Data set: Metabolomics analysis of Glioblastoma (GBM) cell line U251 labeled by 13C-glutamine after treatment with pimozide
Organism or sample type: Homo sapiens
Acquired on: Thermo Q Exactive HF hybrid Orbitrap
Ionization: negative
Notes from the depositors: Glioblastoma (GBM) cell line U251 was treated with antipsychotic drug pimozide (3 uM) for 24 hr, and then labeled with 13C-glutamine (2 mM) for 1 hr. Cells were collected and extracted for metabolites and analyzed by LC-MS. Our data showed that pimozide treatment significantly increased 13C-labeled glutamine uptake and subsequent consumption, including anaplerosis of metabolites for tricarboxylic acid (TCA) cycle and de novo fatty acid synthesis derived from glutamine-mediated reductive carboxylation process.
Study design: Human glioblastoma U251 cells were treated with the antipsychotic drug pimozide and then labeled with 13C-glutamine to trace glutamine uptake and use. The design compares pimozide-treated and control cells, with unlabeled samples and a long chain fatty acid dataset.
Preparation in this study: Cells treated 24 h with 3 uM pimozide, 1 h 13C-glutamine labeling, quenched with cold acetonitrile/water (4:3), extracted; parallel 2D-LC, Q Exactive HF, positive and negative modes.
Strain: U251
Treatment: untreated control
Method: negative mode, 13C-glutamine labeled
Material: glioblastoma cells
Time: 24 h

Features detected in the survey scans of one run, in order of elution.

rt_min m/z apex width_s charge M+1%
4.73 304.986 2.5e5 1 - -
4.73 289.011 2.4e5 2 - -
4.73 142.992 2.3e5 1 - -
4.73 321.017 2.3e5 2 - -
4.73 94.995 2.3e5 2 - -
4.73 301.011 2.1e5 1 - -
4.73 269.004 2.0e5 2 - -
4.73 233.004 1.9e5 1 - -
4.73 206.989 1.9e5 2 - -
4.73 128.997 1.9e5 2 - -
4.73 146.988 1.8e5 2 - -
4.73 264.993 1.8e5 2 - -
4.73 302.990 1.7e5 2 - -
4.73 215.092 1.7e5 3 - -
4.73 247.002 1.5e5 2 - -
4.73 240.992 1.5e5 3 - -
4.73 226.995 1.3e6 1 1 6
4.73 115.040 1.2e6 2 - -
4.73 325.184 9.1e5 1 1 19
4.73 311.168 5.6e5 1 1 19
4.73 339.200 2.6e5 1 - -
4.73 217.108 2.5e5 2 - -
4.73 212.979 2.3e5 1 - -
4.73 182.009 2.0e5 1 - -
4.73 101.061 2.0e5 1 - -
4.73 208.985 1.7e5 2 - -
4.73 137.024 1.7e5 2 - -
4.73 174.999 1.6e5 1 - -
4.73 130.993 1.5e6 1 - -
4.73 194.989 1.3e6 1 - -
4.73 209.004 7.5e5 1 - -
4.73 187.061 3.9e5 1 - -
4.73 513.020 2.3e5 2 - -
4.73 297.153 2.2e5 1 - -
4.73 209.085 2.1e5 1 - -
4.73 334.997 1.8e5 4 - -
4.73 545.027 1.7e5 1 - -
4.73 487.004 1.6e5 1 - -
4.73 531.008 1.6e5 1 - -
4.74 171.066 1.2e6 1 1 9
4.74 118.993 8.2e5 1 - -
4.74 481.013 2.4e5 1 - -
4.74 501.021 2.2e5 1 - -
4.74 416.999 1.9e5 2 - -
4.74 127.076 1.8e5 1 - -
4.74 519.010 1.8e5 1 - -
4.74 495.030 1.8e5 1 - -
4.74 445.034 1.7e5 1 - -
4.74 170.987 2.5e5 2 - -
4.74 463.025 2.5e5 2 - -
4.74 254.989 2.2e5 2 - -
4.74 449.007 2.2e5 2 - -
4.74 147.066 2.0e5 2 - -
4.74 236.998 1.7e5 3 - -
4.74 499.001 1.5e5 2 - -
4.74 176.998 1.5e6 1 1 5
4.74 431.019 2.6e5 2 - -
4.74 317.006 2.2e5 6 - -
4.74 469.016 1.9e5 1 - -
4.74 413.028 1.8e5 2 - -
4.74 451.025 1.6e5 1 - -
4.74 183.066 3.1e5 1 - -
4.74 367.003 2.2e5 4 - -
4.74 404.999 1.8e5 2 - -
4.74 203.092 1.6e5 3 - -
4.75 92.996 7.9e5 2 - -
4.75 222.983 4.7e5 1 - -
4.75 399.011 2.6e5 2 - -
4.75 387.012 1.8e5 2 - -
4.75 381.021 2.1e5 3 - -
4.75 152.997 2.4e5 2 - -
4.75 179.035 2.0e5 1 - -
4.75 159.007 2.2e5 2 - -
4.75 87.045 2.1e5 2 - -
4.76 172.991 1.5e6 1 1 6
4.76 137.011 2.6e5 2 - -
4.76 101.941 1.7e5 3 - -
4.76 342.087 5.8e5 1 1 15
4.76 100.926 2.7e5 3 - -
4.76 571.165 1.9e5 1 1 31
4.77 255.822 5.5e5 2 - -
4.77 257.819 5.3e5 2 - -
4.77 148.007 2.2e5 1 - -
4.77 210.986 1.9e5 2 - -
4.77 259.816 1.9e5 2 - -
4.77 173.046 3.9e5 3 - -
4.77 212.911 1.8e5 1 - -
4.77 226.978 2.2e5 1 - -
4.78 278.828 1.9e5 1 - -
4.79 363.027 2.1e5 5 - -
4.79 411.144 3.9e5 2 1 19
4.79 317.023 2.6e5 3 - -
4.79 352.998 2.6e5 3 - -
4.79 222.811 2.5e5 3 - -
4.80 218.817 7.2e5 3 - -
4.80 220.814 6.9e5 3 - -
4.80 133.051 5.4e5 3 - -
4.80 160.062 3.9e5 2 - -
4.80 349.013 2.7e5 6 - -
4.80 360.009 2.7e5 3 - -
4.80 204.993 2.6e5 3 - -
4.80 316.081 2.3e5 2 - -
4.80 365.974 2.2e5 2 - -
4.80 424.957 1.9e5 2 - -
4.80 334.023 1.8e5 2 - -
4.80 273.030 1.5e5 2 - -
4.80 286.090 1.4e6 2 1 12
4.80 459.195 7.6e5 1 1 20
4.80 146.082 7.6e5 2 1 5
4.80 88.040 6.1e5 2 - -
4.80 316.034 2.5e5 2 - -
4.80 331.022 2.2e5 2 - -
4.80 276.061 1.8e5 3 - -
4.80 183.848 1.7e5 2 - -
4.80 243.820 9.9e5 2 - -
4.80 299.016 1.8e5 3 - -
4.80 241.823 1.4e6 2 - -
4.80 245.817 2.5e5 2 - -
4.81 388.980 6.2e5 2 1 24
4.81 299.068 5.0e5 1 1 10
4.81 155.906 4.9e5 2 - -
4.81 159.897 4.7e5 2 - -
4.81 267.009 3.3e5 4 - -
4.81 268.823 2.8e5 1 - -
4.81 291.828 2.3e5 1 - -
4.81 158.901 1.1e6 2 - -
4.81 285.840 1.1e6 1 - -
4.81 200.881 9.0e5 2 - -
4.81 180.878 8.7e5 3 - -
4.81 376.003 7.2e5 2 1 29
4.81 201.877 7.0e5 1 - -
4.81 206.854 6.2e5 2 - -
4.81 215.876 5.2e5 1 - -
4.81 262.834 3.6e5 1 - -
4.81 274.858 3.1e5 2 - -
4.81 231.856 2.3e5 1 - -
4.81 303.082 4.8e5 6 - -
4.81 248.859 4.5e5 1 - -
4.81 197.886 3.4e5 2 - -
4.81 241.861 2.5e5 2 - -
4.81 208.851 2.2e5 2 - -
4.81 447.963 1.8e5 2 - -
4.81 173.896 1.8e5 3 - -
4.81 324.841 6.0e5 1 1 15
4.81 285.000 3.3e5 5 - -
4.81 202.899 3.2e5 2 - -
4.81 246.863 2.8e5 1 - -
4.81 192.870 1.6e5 1 - -
4.82 142.914 2.0e5 2 - -
4.82 199.805 1.3e6 22 - -
4.82 176.875 5.8e5 3 - -
4.82 129.019 5.4e5 2 - -
4.82 301.835 4.4e5 1 - -
4.82 285.126 4.2e5 1 1 14
4.82 378.945 3.8e5 4 1 16
4.82 186.904 2.7e5 2 - -
4.82 201.802 2.6e5 22 - -
4.82 303.830 2.3e5 1 - -
4.82 342.967 2.0e5 3 - -
4.82 278.828 3.7e5 1 - -
4.82 280.825 2.7e5 1 - -
4.82 282.102 2.6e5 3 1 22
4.84 71.014 2.6e5 2 - -
4.84 215.092 1.8e5 2 - -
4.85 98.939 2.7e5 18 - -
4.85 145.924 3.6e5 18 - -
4.85 189.921 1.8e5 17 - -
4.85 196.976 4.5e5 1 - -
4.85 101.941 1.9e5 18 - -
4.85 116.921 2.4e5 19 - -
4.86 272.980 2.5e5 2 - -
4.86 101.934 5.8e5 18 1 5
4.87 142.929 1.7e5 18 - -
4.88 137.010 4.5e5 2 1 5
4.89 181.051 4.3e5 2 1 10
4.89 171.947 1.7e5 5 - -
4.89 216.944 8.5e5 2 1 14
4.89 252.087 8.3e5 2 1 11
4.89 220.958 4.1e5 2 - -
4.89 156.997 1.6e5 2 - -
4.89 277.860 1.5e5 2 - -
4.89 99.009 2.2e5 2 - -
4.89 76.039 1.9e5 2 - -
4.89 120.029 1.8e5 2 - -
4.89 199.942 1.7e5 2 - -
4.90 73.029 5.4e5 2 1 7
4.91 126.936 5.5e5 2 - -
4.91 75.009 1.5e6 3 1 2
4.91 128.933 3.7e5 2 - -
4.92 146.966 3.0e5 3 - -
4.92 161.914 2.1e5 7 1 17
4.93 155.866 5.6e5 26 - -
4.93 128.010 5.4e5 3 - -
4.94 126.905 4.2e5 2 - -
4.94 153.869 8.7e5 26 - -
4.95 153.982 8.3e5 2 - -
4.96 213.880 7.2e5 12 - -
4.96 96.960 5.5e5 2 - -
4.96 215.876 3.0e5 12 - -
4.96 315.833 3.5e5 10 1 12
4.96 177.903 2.5e5 12 - -
4.96 144.030 2.3e5 3 - -
4.97 216.087 1.2e6 2 1 10
4.97 252.064 1.9e5 2 - -
4.97 204.088 7.7e5 3 - -
4.97 118.924 1.6e6 17 - -
4.97 119.924 1.9e5 17 - -
4.98 175.025 3.6e5 5 - -
4.98 175.061 2.2e5 3 - -
4.98 203.002 8.5e5 2 1 9
4.98 180.981 3.1e5 2 - -
4.98 254.989 1.9e5 3 - -
4.99 84.951 3.5e5 2 - -
4.99 82.954 9.2e5 2 - -
4.99 173.009 1.5e5 7 - -
4.99 221.048 1.6e5 4 - -
5.00 99.045 4.1e5 3 1 4
5.00 260.970 3.5e5 3 1 16
5.00 157.931 2.4e5 3 1 12
5.00 243.968 2.0e5 3 1 17
5.00 323.884 1.7e5 3 - -
5.00 287.907 1.6e5 3 - -
5.00 167.018 1.6e5 10 - -
5.00 285.910 2.6e5 3 - -
5.00 177.040 2.3e5 3 - -
5.00 321.887 2.1e5 3 - -
5.00 215.974 1.7e5 5 1 10
5.02 251.059 1.7e5 3 - -
5.03 295.890 7.8e5 4 - -
5.03 232.977 5.9e5 4 - -
5.03 94.995 3.6e5 10 - -
5.03 290.873 3.4e5 3 - -
5.03 297.887 2.8e5 4 - -
5.03 131.045 2.2e5 3 - -
5.03 293.894 8.3e5 4 - -
5.03 288.876 3.6e5 4 - -
5.03 201.040 2.9e5 3 - -
5.03 353.905 2.3e5 4 - -
5.03 355.901 1.5e5 4 - -
5.04 132.049 3.9e5 3 - -
5.04 185.007 2.7e5 13 - -
5.04 227.960 2.2e5 4 - -
5.04 149.008 6.5e5 10 - -
5.04 251.951 3.2e5 4 - -
5.05 202.997 3.0e5 8 - -
5.05 153.001 1.9e5 13 - -
5.05 171.009 1.7e5 14 - -
5.06 160.842 4.1e5 10 - -
5.06 162.839 4.0e5 10 - -
5.06 258.818 3.3e5 13 - -
5.06 219.845 2.7e5 12 - -
5.06 259.816 1.6e6 13 - -
5.06 317.830 2.6e5 10 1 15
5.06 171.832 2.2e5 9 - -
5.07 169.834 4.3e5 10 - -
5.07 167.837 3.1e5 10 - -
5.07 256.822 3.6e5 12 - -
5.07 261.812 2.1e5 12 - -
5.07 221.842 1.6e5 13 - -
5.08 146.046 1.6e6 3 1 6
5.08 253.826 2.9e5 13 - -
5.08 179.841 1.6e5 25 - -
5.10 236.060 4.0e5 4 1 9
5.10 284.838 3.0e5 4 - -
5.10 160.062 1.2e6 3 1 7
5.10 209.044 1.9e5 9 - -
5.11 299.055 2.2e5 3 - -
5.12 224.827 8.1e5 3 - -
5.12 353.049 1.3e6 2 1 21
5.12 136.892 1.2e6 25 - -
5.12 222.830 9.2e5 3 - -
5.12 132.900 1.7e5 24 - -
5.12 226.824 2.7e5 3 - -
5.13 129.976 5.0e5 3 - -
5.13 63.992 3.5e5 2 - -
5.13 150.889 2.2e5 4 - -
5.13 247.891 4.7e5 2 - -
5.13 249.848 3.9e5 2 - -
5.13 135.895 3.9e5 24 - -
5.13 216.877 3.8e5 3 - -
5.13 221.874 3.5e5 2 - -
5.13 251.845 2.3e5 2 - -
5.13 244.896 2.3e5 2 - -
5.13 248.893 1.9e5 1 - -
5.13 62.985 1.9e5 2 - -
5.13 246.894 1.8e5 2 - -
5.13 207.918 1.6e5 3 - -
5.13 567.915 1.6e5 59 - -
5.13 159.919 1.5e5 2 - -
5.13 214.880 1.1e6 3 - -
5.13 287.984 5.3e5 4 1 14
5.13 162.914 3.1e5 3 - -
5.13 223.872 2.7e5 2 - -
5.13 309.860 1.7e5 2 - -
5.13 195.953 1.7e5 1 - -
5.14 210.007 2.1e5 5 - -
5.14 282.841 4.0e5 4 - -
5.14 196.853 1.6e5 4 - -
5.14 194.856 1.6e5 4 - -
5.15 187.861 4.5e5 2 - -
5.15 189.858 3.1e5 2 - -
5.18 258.818 3.8e5 7 - -
5.19 265.082 1.8e5 3 1 16
5.19 319.089 1.7e5 2 - -
5.19 292.070 2.4e5 2 1 11
5.20 221.842 2.0e5 7 - -
5.20 256.822 4.1e5 7 - -
5.20 253.826 3.5e5 7 - -
5.20 261.812 2.3e5 7 - -
5.20 72.993 1.9e5 32 - -
5.26 347.103 2.7e5 19 1 18
5.26 203.056 2.4e5 8 - -
5.27 134.047 8.4e5 3 1 5
5.27 329.085 6.1e5 3 1 12
5.27 326.110 2.9e5 2 1 14
5.27 145.051 2.8e5 4 1 5
5.27 266.089 2.3e5 2 - -
5.29 306.058 7.4e5 3 1 12
5.29 243.062 1.4e6 3 1 10
5.29 289.067 7.3e5 3 1 11
5.29 119.035 1.8e5 7 - -
5.32 199.805 3.3e5 9 - -
5.33 195.811 5.7e5 9 - -
5.34 181.072 5.0e5 3 1 7
5.34 171.043 3.8e5 3 1 7
5.35 197.808 7.0e5 9 - -
5.37 167.837 8.0e5 22 - -
5.37 160.935 1.5e5 7 - -
5.38 315.833 9.3e5 21 - -
5.38 317.830 7.1e5 28 1 12
5.38 190.018 1.9e5 5 - -
5.38 169.834 1.1e6 22 - -
5.38 189.040 1.2e6 10 1 8
5.40 185.022 2.1e5 5 - -
5.40 190.072 1.3e6 5 1 8
5.42 111.009 4.2e5 3 1 8
5.42 129.019 1.6e6 4 - -
5.42 133.033 9.9e5 3 - -
5.42 176.019 7.0e5 3 - -
5.42 204.944 3.6e5 58 1 7
5.42 85.029 2.8e5 4 1 12
5.42 115.022 2.7e5 3 - -
5.42 88.039 2.4e5 3 - -
5.42 132.030 2.4e5 4 - -
5.42 131.026 1.5e5 3 - -
5.46 133.014 4.2e5 18 - -
5.47 171.832 5.9e5 15 - -
5.47 218.067 1.3e6 17 - -
5.52 213.880 1.5e6 38 - -
5.52 215.876 6.1e5 38 - -
5.52 177.903 5.6e5 38 - -
5.55 246.937 4.2e5 39 - -
5.55 248.932 2.6e5 38 - -
5.56 170.024 2.6e5 3 - -
5.56 232.933 2.5e5 25 - -
5.56 199.049 1.7e5 3 - -
5.56 146.028 5.6e5 6 - -
5.56 175.025 5.1e5 12 - -
5.57 273.891 1.5e5 20 - -
5.57 195.905 2.9e5 27 - -
5.57 260.965 2.8e5 12 - -
5.60 208.934 4.2e5 11 - -
5.60 209.045 3.4e5 24 1 11
5.60 196.902 2.3e5 39 - -
5.60 262.962 1.9e5 11 - -
5.60 662.102 5.1e5 32 - -
5.60 187.942 3.4e5 25 - -
5.60 185.022 2.5e5 3 - -
5.60 210.931 2.8e5 11 - -
5.64 252.884 1.8e5 4 - -
5.64 254.881 2.4e5 4 - -
5.64 326.919 1.6e5 4 - -
5.64 255.735 2.3e5 3 - -
5.65 178.844 4.4e5 3 - -
5.65 222.765 3.6e5 3 - -
5.65 361.780 1.8e5 3 1 15
5.65 241.757 1.7e5 2 - -
5.65 305.679 1.6e5 2 - -
5.65 299.771 1.2e6 2 1 7
5.65 257.733 6.0e5 3 - -
5.65 345.719 4.7e5 2 1 9
5.65 180.842 4.4e5 3 - -
5.65 324.921 2.0e5 4 1 21
5.65 220.767 1.6e5 3 - -
5.65 250.739 1.6e5 2 - -
5.65 259.731 6.0e5 3 - -
5.65 206.789 4.7e5 3 - -
5.65 303.681 3.3e5 2 - -
5.65 204.791 2.8e5 3 - -
5.65 224.763 2.7e5 3 - -
5.65 301.683 2.5e5 2 - -
5.65 306.912 2.2e5 3 1 17
5.65 343.721 2.2e5 2 - -
5.65 208.786 1.9e5 3 - -
5.65 199.816 1.9e5 2 - -
5.65 261.729 2.4e5 3 - -
5.65 176.904 1.7e5 4 - -
5.66 225.972 8.1e5 4 - -
5.66 227.970 8.0e5 4 - -
5.66 176.817 2.9e5 6 - -
